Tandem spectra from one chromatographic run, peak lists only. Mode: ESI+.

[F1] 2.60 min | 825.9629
825.9751 (100), 823.0421 (13), 694.9519 (8), 693.9766 (8), 583.2679 (10), 582.7947 (7), 543.8797 (8), 468.9012 (10), 461.1418 (8), 451.9010 (9), 357.9317 (11), 337.8997 (7), 335.9109 (7), 297.9108 (12), 293.8871 (8), 277.9048 (15), 263.9094 (16), 259.9368 (9), 245.9032 (10), 245.8793 (7), 223.9021 (7), 175.9942 (12)

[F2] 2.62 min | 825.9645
825.9642 (100), 823.5422 (9), 694.9539 (11), 693.9453 (13), 583.9457 (12), 581.9412 (14), 545.9606 (9), 511.1674 (9), 479.9413 (10), 469.9201 (14), 423.0286 (9), 357.9061 (16), 349.1858 (13), 339.9084 (9), 335.9081 (10), 264.8840 (8), 263.9048 (12), 245.9031 (12), 245.8786 (12), 233.1201 (12), 229.9198 (15), 220.9491 (12)

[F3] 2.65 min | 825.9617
825.9679 (100), 695.9121 (10), 693.9451 (8), 690.3000 (10), 614.2527 (7), 602.9748 (12), 599.9519 (10), 597.8364 (7), 523.9442 (9), 495.2177 (9), 467.9132 (7), 452.9389 (7), 364.2343 (13), 357.9095 (8), 285.8990 (12), 274.9379 (10), 265.8999 (14), 258.9537 (11), 247.8839 (11), 245.8937 (8), 242.9380 (8), 175.9886 (12)

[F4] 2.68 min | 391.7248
389.1963 (8), 361.2065 (18), 329.1588 (13), 308.1958 (41), 283.0032 (19), 262.1892 (16), 249.9101 (8), 231.0936 (14), 230.1083 (14), 229.1143 (9), 228.1331 (49), 211.1442 (16), 200.1354 (100), 193.1330 (12), 183.1448 (13), 183.0922 (18), 163.1062 (20), 149.0322 (15), 149.0108 (14), 147.0799 (21), 130.0507 (23), 85.0940 (19)

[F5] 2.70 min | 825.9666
825.9645 (100), 725.0862 (7), 673.9689 (7), 582.9875 (6), 582.7751 (8), 581.9274 (8), 549.0546 (12), 510.9651 (6), 510.1521 (6), 469.9030 (12), 410.2552 (7), 403.0502 (10), 353.8829 (7), 337.9009 (6), 335.9143 (8), 314.9299 (8), 263.9080 (10), 263.8061 (8), 254.9756 (11), 244.9285 (13), 233.9355 (6), 197.0743 (6)

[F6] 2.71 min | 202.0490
202.0476 (100), 177.9526 (11), 142.0622 (18)

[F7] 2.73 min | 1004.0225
952.0342 (6), 944.9826 (31), 943.9859 (100), 943.9164 (21), 943.7687 (15), 905.1733 (11), 889.6223 (6), 783.1524 (8), 734.3749 (14), 705.1057 (13), 703.2625 (10), 635.0808 (10), 631.1008 (13), 559.0059 (14), 444.7920 (6), 427.9100 (5), 424.1619 (7), 421.9131 (4), 411.1772 (11), 312.1903 (11), 250.0381 (15), 245.1147 (17)

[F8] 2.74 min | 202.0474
202.0501 (100), 178.9693 (19), 162.0377 (19), 160.0948 (9), 159.9668 (13)

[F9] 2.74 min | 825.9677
825.9628 (100), 759.3496 (9), 744.3138 (12), 677.2778 (8), 590.9834 (8), 583.9317 (15), 581.9305 (15), 518.4780 (11), 467.9284 (8), 449.9347 (9), 441.1152 (14), 359.8902 (8), 357.9241 (10), 357.8330 (10), 353.0509 (9), 305.1681 (12), 274.9381 (15), 261.9075 (8), 247.8869 (13), 245.8863 (29), 201.9259 (13), 175.9901 (12)

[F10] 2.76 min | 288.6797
254.2461 (14), 252.1565 (20), 251.1486 (57), 223.1563 (53), 220.9300 (14), 206.1371 (11), 183.1553 (16), 178.1374 (20), 178.1191 (12), 117.0940 (7), 117.0786 (16), 116.0698 (100), 110.0671 (27)

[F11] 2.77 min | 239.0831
99.1144 (100)

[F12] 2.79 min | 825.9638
825.9636 (100), 812.0959 (9), 695.9312 (20), 693.9946 (11), 620.3199 (9), 583.9270 (15), 581.9225 (10), 581.8664 (9), 565.3060 (9), 559.1461 (13), 507.2815 (10), 471.9257 (12), 461.7484 (15), 453.9580 (11), 428.2122 (10), 398.8925 (15), 347.0342 (11), 336.9402 (8), 319.9482 (11), 282.1286 (9), 260.9585 (10), 244.1266 (9)

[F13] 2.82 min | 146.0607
146.0582 (100), 118.0669 (32)

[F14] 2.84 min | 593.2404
593.2435 (100), 556.2083 (4), 511.2023 (4), 450.1396 (5), 419.4756 (2), 411.1992 (5), 410.2676 (6), 403.1299 (8), 389.0990 (6), 372.0930 (5), 365.0951 (9), 346.2746 (5), 345.0482 (7), 324.1975 (7), 313.0919 (5), 299.1115 (3), 285.1064 (8), 252.9329 (5), 240.1651 (6), 197.0867 (9), 171.0761 (8), 155.1241 (10)

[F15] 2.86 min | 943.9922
943.9911 (100), 930.1887 (8), 925.8994 (7), 909.2156 (9), 819.8398 (3), 790.1141 (5), 755.4026 (5), 711.9427 (11), 669.3087 (8), 664.0766 (8), 654.0225 (7), 618.5405 (4), 585.1698 (8), 569.2455 (4), 565.1584 (14), 454.1551 (8), 416.6923 (9), 343.0638 (12), 334.1987 (11), 321.2439 (8), 311.7940 (5), 267.1191 (8)

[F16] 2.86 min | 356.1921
356.1955 (100), 338.1161 (5), 331.3007 (6), 309.2248 (10), 236.1313 (7)

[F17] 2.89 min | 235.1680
235.1704 (100), 217.1057 (18), 193.1613 (27), 179.1104 (15), 95.0824 (19)

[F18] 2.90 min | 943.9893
943.9851 (100), 901.9861 (4), 844.1439 (6), 788.7134 (4), 764.3165 (8), 761.6304 (10), 726.6283 (7), 690.0192 (5), 661.1616 (8), 641.9855 (3), 629.1131 (5), 555.2402 (5), 535.1123 (5), 528.7656 (5), 521.7957 (9), 437.1819 (5), 411.1293 (7)

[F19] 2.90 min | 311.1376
309.1513 (62), 290.1150 (74), 283.1571 (87), 276.8702 (61), 251.2357 (100), 251.0926 (64), 205.0910 (41), 137.0804 (90), 136.0531 (85)

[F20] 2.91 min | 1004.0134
988.7675 (9), 944.9942 (54), 944.0023 (100), 943.8874 (7), 943.8308 (11), 921.9869 (6), 680.8993 (6), 594.2389 (9), 534.2443 (13), 508.2115 (8), 453.9439 (8), 411.1567 (5), 410.9615 (8), 371.0493 (10), 370.7451 (6), 340.0199 (9), 337.2824 (8), 333.3420 (6), 333.1329 (9), 319.9320 (13), 192.1073 (13), 129.9763 (4)

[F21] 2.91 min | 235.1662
211.9812 (79), 193.9376 (71), 179.1191 (85), 91.0475 (100)

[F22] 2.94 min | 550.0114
536.3054 (15), 470.8948 (18), 469.0617 (11), 392.9741 (16), 389.1781 (14), 389.0526 (12), 384.9592 (30), 377.2598 (15), 356.1256 (24), 341.2388 (15), 330.9729 (14), 326.1985 (100), 321.2507 (15), 318.0924 (11), 292.1595 (18), 249.9531 (14), 247.9956 (19), 238.9465 (14), 228.9134 (22), 200.1356 (11), 183.1010 (22), 164.9521 (20)

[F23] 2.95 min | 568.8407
468.2436 (11), 437.1942 (4), 329.1834 (5), 328.2260 (4), 242.1479 (4), 231.1185 (6), 230.1131 (100), 228.1681 (7), 226.1195 (11), 213.0872 (6), 198.1254 (6), 196.1449 (3), 169.1325 (4), 129.1023 (4)

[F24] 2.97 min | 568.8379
468.2460 (6), 339.2026 (4), 329.1826 (5), 231.1161 (16), 230.1133 (100), 228.1694 (3), 226.1196 (11), 213.0851 (3), 129.1034 (3)

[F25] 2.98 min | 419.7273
399.1963 (7), 365.2160 (31), 353.6938 (4), 337.2151 (18), 313.1823 (5), 302.1436 (5), 252.1343 (9), 251.1647 (5), 246.1328 (5), 245.1296 (7), 231.1141 (11), 230.1128 (100), 217.1344 (15), 217.0300 (4), 214.0938 (5), 213.0922 (10), 185.1180 (5), 156.0846 (5), 155.0895 (7), 155.0612 (6), 133.0622 (5), 101.1108 (5)

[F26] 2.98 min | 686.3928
686.4011 (100), 661.2972 (8), 604.2908 (8), 574.3236 (8), 556.2897 (10), 499.2676 (9), 472.9894 (9), 460.3320 (8), 413.2501 (8), 363.1342 (8), 295.1893 (8), 292.0894 (14), 271.1517 (10), 243.1537 (8), 235.1243 (12), 232.1419 (9), 229.1501 (10), 212.1027 (8), 198.0857 (10), 197.1024 (12), 183.1495 (8), 166.0825 (8)

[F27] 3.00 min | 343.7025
326.9934 (5), 326.0241 (5), 311.1953 (11), 310.1979 (5), 278.1555 (12), 252.2108 (6), 249.1323 (7), 230.1602 (17), 229.1559 (100), 217.1347 (5), 215.1398 (5), 214.1324 (14), 213.1655 (6), 197.0982 (13), 186.1304 (17), 172.1145 (4), 169.1163 (10), 164.1087 (4), 157.1048 (8), 133.0636 (9), 120.0795 (6), 116.0598 (6)

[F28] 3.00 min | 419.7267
399.2004 (10), 366.2080 (5), 365.2166 (14), 359.2224 (4), 337.2218 (13), 302.1450 (4), 285.1926 (5), 252.1349 (11), 246.1204 (5), 245.1293 (13), 240.1492 (3), 231.1174 (18), 230.1125 (100), 225.1344 (3), 218.1385 (4), 217.1303 (12), 213.0872 (4), 211.1303 (3), 185.0863 (4), 183.1483 (6), 155.0794 (6), 133.0595 (4)

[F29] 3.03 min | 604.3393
557.3059 (12), 556.3236 (29), 555.3157 (100), 550.2958 (9), 541.2315 (8), 540.2802 (8), 523.2698 (8), 458.2713 (8), 453.2414 (25), 453.1487 (8), 409.2470 (9), 391.2235 (11), 357.1141 (10), 340.1575 (10), 312.1684 (9), 308.1993 (9), 303.1509 (7), 280.2143 (7), 248.1237 (27), 226.1105 (11), 183.1451 (9), 147.0748 (12)

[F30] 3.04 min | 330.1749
316.1616 (35), 299.1650 (17), 298.1519 (51), 271.2247 (13), 271.1724 (14), 270.1499 (33), 261.1294 (20), 246.1377 (43), 245.1156 (27), 229.1183 (32), 227.0817 (17), 226.1268 (13), 217.1336 (15), 193.1119 (24), 169.0959 (74), 166.0816 (13), 141.0995 (12), 139.0729 (19), 120.0801 (17), 118.0882 (100), 102.0580 (40), 99.9862 (18)

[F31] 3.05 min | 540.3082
537.2960 (10), 507.2573 (9), 439.2318 (8), 426.2589 (9), 316.1871 (9), 312.1849 (8), 308.2026 (7), 294.1828 (7), 231.1402 (8), 229.9208 (8), 229.1420 (9), 228.1377 (32), 216.1435 (18), 215.1391 (100), 213.0845 (7), 201.1385 (9), 200.1412 (93), 183.1516 (8), 183.1086 (12), 181.0999 (8), 167.1188 (11), 75.0535 (11)

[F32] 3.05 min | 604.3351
602.2750 (12), 557.2098 (13), 556.3228 (62), 555.3252 (100), 458.2559 (14), 425.2564 (13), 417.1853 (16), 380.2310 (14), 365.2507 (11), 357.1824 (11), 342.1575 (12), 341.1773 (13), 340.1718 (19), 302.2042 (13), 294.1463 (14), 249.1187 (13), 248.1241 (36), 231.0851 (11), 229.1539 (11), 226.1140 (27), 199.1206 (16), 173.1196 (15)

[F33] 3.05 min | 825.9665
825.9647 (100), 823.0730 (8), 822.0062 (11), 681.3339 (10), 617.1530 (8), 615.8220 (9), 602.9343 (11), 539.3516 (12), 469.9163 (9), 454.9364 (7), 449.9081 (16), 411.9452 (8), 397.1877 (8), 294.1523 (9), 268.8835 (10), 265.9045 (18), 245.9377 (14), 241.8931 (10), 227.9196 (11), 217.0692 (7), 207.0929 (13), 205.0835 (9)

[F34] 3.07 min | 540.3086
535.3188 (10), 391.2296 (7), 383.1901 (6), 364.2548 (5), 347.2047 (6), 331.1648 (6), 329.2154 (6), 318.1724 (6), 316.1869 (7), 316.1664 (5), 313.1485 (5), 308.1905 (8), 307.1570 (6), 266.0848 (7), 229.1322 (10), 228.1345 (47), 216.1409 (16), 215.1380 (100), 201.1475 (12), 200.1404 (61), 183.1262 (5), 183.1087 (8)

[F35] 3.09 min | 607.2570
607.2516 (100), 557.3134 (24), 556.3068 (12), 555.3081 (36), 437.2256 (14), 426.2455 (25), 411.2253 (14), 409.2438 (13), 342.1708 (12), 341.1753 (33), 336.6602 (14), 323.1956 (13), 307.1823 (17), 266.1331 (20), 244.1497 (17), 243.1523 (14), 241.0758 (18), 230.1110 (14), 201.1218 (13), 173.1246 (16), 165.1175 (15), 115.0874 (13)

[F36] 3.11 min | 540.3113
535.3232 (13), 507.5042 (21), 483.2516 (13), 427.2534 (13), 399.2071 (14), 365.2227 (31), 326.2081 (13), 312.1858 (13), 308.1918 (21), 298.8933 (18), 296.0891 (22), 266.1806 (15), 263.1476 (14), 244.1272 (13), 228.1359 (28), 220.1164 (15), 216.1422 (31), 215.1386 (100), 211.1362 (19), 200.1392 (21), 183.1568 (15), 95.0090 (15)

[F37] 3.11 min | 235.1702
235.1730 (100), 203.0213 (12), 193.9949 (17), 193.9245 (14), 150.0995 (5), 150.0611 (10)

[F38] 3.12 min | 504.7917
503.2680 (8), 481.1609 (6), 468.2430 (15), 464.3292 (7), 438.2724 (9), 423.3204 (5), 416.9970 (6), 344.1970 (6), 339.1974 (8), 311.2073 (6), 310.1339 (6), 247.0874 (7), 232.1036 (5), 231.1169 (15), 230.1129 (100), 229.1465 (8), 226.1173 (17), 215.1087 (8), 213.0859 (12), 198.1205 (7), 171.1459 (6), 118.0882 (7)

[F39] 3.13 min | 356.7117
355.1350 (7), 355.0761 (4), 353.1833 (8), 348.2072 (11), 339.1592 (5), 338.1424 (13), 335.1623 (6), 292.1709 (7), 256.1454 (6), 241.1074 (5), 240.1468 (5), 230.1670 (14), 229.1527 (100), 223.0951 (9), 217.1217 (5), 217.1034 (4), 216.1367 (5), 202.1139 (11), 193.1231 (8), 172.1094 (6), 159.0673 (9), 141.0993 (9)

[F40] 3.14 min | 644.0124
644.0131 (72), 617.3376 (22), 573.3165 (33), 539.7942 (36), 500.2139 (22), 498.2787 (26), 428.2115 (100), 391.1713 (27), 377.2178 (27), 364.1770 (24), 363.1798 (32), 331.1622 (49), 323.1779 (52), 296.1643 (23), 268.1660 (23), 253.0911 (23), 249.1285 (27), 226.1140 (39), 167.1228 (23), 155.0915 (25), 110.0697 (27), 106.0460 (55)

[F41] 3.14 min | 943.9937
943.9846 (100), 822.3994 (11), 762.4197 (5), 698.9894 (6), 697.2336 (16), 656.2644 (9), 649.2512 (5), 630.0498 (12), 596.9733 (9), 590.8095 (7), 536.7032 (7), 531.1627 (6), 523.2311 (5), 517.2271 (7), 515.1401 (13), 480.7310 (9), 421.1300 (9), 393.1580 (6), 314.0651 (11), 308.9131 (11), 302.1458 (10), 251.1048 (9)

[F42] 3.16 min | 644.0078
644.0168 (100), 558.2654 (26), 500.2369 (29), 474.1987 (36), 428.1709 (24), 419.7236 (23), 412.2055 (34), 385.1796 (26), 363.1757 (26), 359.1608 (23), 336.1304 (29), 324.1786 (25), 323.1688 (37), 279.1559 (33), 268.1741 (26), 266.1298 (40), 249.1078 (22), 244.1391 (32), 236.1265 (31), 235.1176 (26), 217.0738 (57), 189.1214 (31)

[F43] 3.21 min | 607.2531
607.2554 (100), 605.3332 (6), 605.2721 (12), 604.3469 (13), 529.3363 (13), 512.2606 (7), 500.1825 (10), 474.2227 (14), 457.8075 (19), 417.1727 (8), 404.1646 (20), 400.9893 (11), 387.2137 (13), 381.2681 (12), 328.1498 (12), 326.2108 (10), 306.7253 (5), 279.1346 (26), 251.1625 (14), 229.1490 (5), 165.9884 (8), 165.0779 (8)

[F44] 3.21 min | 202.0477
202.0495 (100), 183.1485 (8), 183.0471 (3), 182.0280 (20), 143.0314 (12), 141.9137 (11)

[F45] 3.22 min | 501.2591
337.2128 (6), 326.2093 (4), 261.1152 (7), 245.1363 (4), 231.1128 (12), 230.1133 (100), 223.1463 (4), 213.0862 (5), 198.0918 (4), 183.1510 (4), 155.0718 (3), 133.0638 (3)

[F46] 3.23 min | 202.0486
202.0486 (100), 186.8398 (7)

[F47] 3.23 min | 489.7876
454.2604 (8), 453.2449 (16), 451.0819 (8), 439.2942 (7), 432.0595 (7), 426.2614 (9), 425.2675 (13), 410.2498 (9), 366.2338 (9), 340.1620 (17), 340.1139 (9), 339.2007 (10), 338.2407 (7), 327.2039 (22), 326.2079 (100), 232.1211 (9), 229.1581 (49), 227.1236 (9), 226.1152 (22), 199.1276 (8), 126.0538 (9), 115.0850 (8)

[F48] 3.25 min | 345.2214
343.1754 (11), 332.1791 (7), 319.2170 (4), 291.1577 (11), 274.2154 (6), 253.1557 (7), 252.1398 (8), 251.1502 (68), 249.9827 (7), 234.1211 (9), 231.1541 (11), 230.1586 (12), 229.1547 (100), 224.1493 (9), 223.1578 (46), 211.1432 (9), 201.0589 (8), 178.1322 (34), 171.0518 (8), 156.0789 (6), 116.0685 (9), 110.0732 (28)

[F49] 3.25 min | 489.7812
453.2408 (19), 453.1487 (8), 437.2010 (8), 425.2518 (8), 413.2865 (8), 381.7032 (14), 340.1649 (23), 327.2121 (32), 326.2084 (100), 313.1833 (9), 310.8948 (9), 280.1656 (8), 230.1542 (14), 230.1090 (10), 229.1526 (34), 226.1254 (23), 225.0970 (10), 201.1261 (13), 201.0970 (8), 198.0899 (8), 185.0871 (9), 173.1285 (19)

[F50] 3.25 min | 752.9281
655.3617 (11), 654.3575 (31), 653.3589 (100), 638.3514 (13), 620.3428 (10), 610.3461 (10), 545.3019 (13), 541.2744 (10), 540.2436 (10), 537.3076 (16), 453.2416 (21), 426.2406 (12), 425.2487 (10), 340.1617 (42), 316.1825 (21), 312.1776 (10), 308.1967 (11), 227.1195 (11), 226.1223 (18), 216.1366 (17), 215.1402 (57), 183.1470 (9)

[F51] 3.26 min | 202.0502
196.9844 (100), 187.9578 (77), 178.9789 (54), 156.1736 (87), 125.8796 (23)

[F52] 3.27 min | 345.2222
331.2000 (5), 325.2398 (4), 322.7341 (4), 319.2248 (4), 252.1520 (13), 251.1497 (75), 231.1589 (5), 230.1602 (13), 229.1531 (100), 229.1135 (4), 223.1564 (14), 210.0257 (4), 186.1539 (5), 178.1457 (4), 178.1227 (5), 170.0530 (4), 166.0621 (7), 163.0808 (4), 136.0731 (4), 116.0710 (4), 110.0714 (22), 91.9457 (4)

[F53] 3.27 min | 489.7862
487.2755 (7), 470.1218 (9), 453.2334 (13), 375.7095 (9), 367.1712 (7), 340.1609 (37), 328.2220 (9), 327.2267 (9), 326.2054 (100), 298.1273 (9), 290.1590 (8), 246.1502 (7), 234.9754 (7), 229.1579 (46), 226.1221 (9), 226.0912 (18), 213.1351 (13), 201.1224 (12), 173.1251 (8), 173.0847 (8), 169.9596 (9), 116.0654 (8)

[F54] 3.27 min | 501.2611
499.2006 (9), 348.1854 (9), 337.2315 (13), 334.6945 (10), 326.1954 (9), 325.2058 (9), 284.1338 (11), 252.1344 (11), 231.1202 (12), 230.1124 (100), 226.1157 (9), 225.0924 (11), 215.1415 (11), 215.0780 (12), 205.1514 (11), 185.0912 (8), 183.1460 (9), 173.1284 (33), 138.0787 (8), 136.0690 (12), 120.0791 (13), 100.0402 (12)

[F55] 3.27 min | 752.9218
655.3558 (8), 654.3649 (42), 653.3671 (100), 639.3498 (12), 594.3077 (11), 545.2845 (14), 465.2853 (9), 453.2318 (22), 426.2574 (10), 426.2276 (9), 424.2298 (9), 409.2458 (13), 408.2232 (11), 356.2315 (8), 340.1612 (38), 308.1902 (13), 294.1808 (13), 243.1207 (9), 226.1186 (24), 215.1374 (88), 202.1212 (13), 183.1491 (11)

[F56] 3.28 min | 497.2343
456.0182 (15), 441.0221 (14), 403.1913 (13), 390.1661 (14), 376.1931 (35), 341.1104 (25), 300.1682 (13), 279.1373 (18), 266.1299 (22), 253.0948 (13), 247.0969 (31), 234.1317 (14), 233.1400 (14), 230.0836 (15), 226.0847 (24), 213.0888 (24), 195.0723 (16), 181.0930 (16), 181.0663 (13), 159.1174 (13), 117.0803 (14), 116.0693 (100)

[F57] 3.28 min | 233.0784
233.0793 (100), 230.0247 (9), 217.1112 (8), 217.0836 (13), 191.0631 (8)

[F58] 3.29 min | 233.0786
233.0782 (100), 191.0168 (2), 179.1000 (5), 173.0798 (6), 157.0895 (8)

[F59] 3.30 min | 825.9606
825.9727 (100), 693.9509 (23), 583.9368 (8), 561.9337 (8), 511.6880 (7), 469.9478 (13), 457.9622 (8), 449.9086 (8), 411.9359 (7), 382.1760 (9), 359.9075 (10), 340.9261 (10), 337.8961 (9), 301.0572 (9), 299.1831 (9), 274.9553 (11), 259.8939 (7), 245.8913 (11), 245.0928 (10), 200.1574 (17), 183.1128 (13), 164.9281 (8)

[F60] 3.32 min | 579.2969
556.5336 (5), 534.2216 (16), 516.1959 (7), 497.3034 (5), 440.2546 (31), 401.1870 (8), 383.1704 (5), 343.1926 (7), 315.1510 (6), 310.1437 (6), 309.1389 (8), 283.1422 (5), 267.1359 (5), 256.1386 (6), 235.1072 (5), 230.1572 (7), 229.1545 (100), 216.1269 (5), 212.1064 (10), 195.0837 (7), 177.0432 (6), 167.0829 (9)

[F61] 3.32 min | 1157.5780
1157.5808 (100), 998.4841 (12), 754.3289 (9), 719.3580 (14), 718.3351 (18), 700.3369 (10), 690.3571 (14), 632.2858 (9), 605.2774 (11), 560.2658 (9), 535.2242 (15), 534.2091 (12), 498.2093 (16), 441.2448 (16), 440.2500 (28), 423.2182 (16), 419.1983 (11), 403.1940 (14), 310.1588 (11), 233.0779 (16), 230.1589 (18), 229.1536 (14)

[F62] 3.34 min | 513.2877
486.2756 (3), 472.2934 (6), 455.2558 (8), 427.2649 (6), 414.2266 (4), 373.1725 (4), 343.1893 (3), 342.1825 (13), 247.1201 (4), 246.1174 (14), 245.1131 (100), 227.1030 (5), 218.1342 (3), 217.1366 (6), 200.1458 (5), 199.1443 (20), 195.1096 (4), 181.0965 (4), 171.1497 (20)

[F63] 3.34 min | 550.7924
399.1972 (4), 365.2159 (8), 360.1922 (4), 338.2296 (7), 337.2240 (9), 263.1408 (10), 252.1299 (4), 246.1243 (3), 245.1232 (10), 240.1715 (4), 235.1414 (13), 231.1165 (12), 230.1133 (100), 217.1313 (8), 213.0878 (4), 183.1528 (8)

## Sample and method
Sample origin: Staphylococcus aureus
Mass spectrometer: maXis
Preparation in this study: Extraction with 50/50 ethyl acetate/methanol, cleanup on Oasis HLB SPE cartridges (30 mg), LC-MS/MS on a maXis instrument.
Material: bacterial isolate extract
Extract: ethyl acetate/methanol 50/50, SPE Oasis HLB
Clinical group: atopic dermatitis
Project: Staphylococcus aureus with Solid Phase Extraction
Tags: metabolomics, LC-MS
Accession: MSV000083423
